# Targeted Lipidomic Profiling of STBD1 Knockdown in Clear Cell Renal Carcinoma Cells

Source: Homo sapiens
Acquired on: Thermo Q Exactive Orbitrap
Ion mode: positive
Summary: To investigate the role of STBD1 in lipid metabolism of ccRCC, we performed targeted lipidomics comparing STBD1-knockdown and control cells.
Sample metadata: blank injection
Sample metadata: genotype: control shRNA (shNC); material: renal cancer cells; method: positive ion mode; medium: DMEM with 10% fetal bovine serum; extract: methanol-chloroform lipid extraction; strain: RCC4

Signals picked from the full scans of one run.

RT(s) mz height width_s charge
562 858.5980 3.7e5 11 1
562 891.5965 1.1e5 10 -
562 892.5270 7.1e4 6 -
562 780.5890 2.8e4 8 -
562 208.1331 2.6e4 13 -
564 814.5117 1.7e5 6 -
564 748.5258 1.6e5 5 -
564 704.5580 1.4e5 11 -
564 1000.5643 1.1e5 6 -
564 614.4846 6.4e4 8 -
565 769.5585 3.8e5 6 2
565 884.6142 2.5e5 6 1
565 834.5241 1.9e5 6 -
565 685.4355 1.7e5 8 -
565 774.5380 1.4e5 9 -
565 676.5276 1.0e5 8 -
567 798.6000 4.1e5 24 -
567 840.5268 3.7e5 22 1
567 1516.1311 3.6e5 6 1
567 1149.3501 1.9e5 6 -
567 844.5383 1.8e5 15 -
567 730.5740 1.8e5 12 -
567 918.5416 1.6e5 22 -
567 295.2267 1.1e5 121 -
567 311.2209 9.5e4 15 -
569 1573.1211 2.7e5 11 -
569 1550.1368 2.2e5 6 -
569 1191.8358 1.5e5 6 -
569 771.5711 8.4e4 11 -
570 818.6385 1.8e5 14 -
570 817.5790 1.3e5 9 -
570 778.5693 1.2e5 9 -
570 237.1849 8.3e4 17 -
570 241.1793 8.0e4 15 -
572 735.8385 2.4e5 8 -
572 777.5622 1.3e5 25 -
572 804.6236 9.3e4 12 -
572 919.5474 9.3e4 20 -
572 824.6174 9.1e4 15 -
572 355.2839 6.9e4 46 -
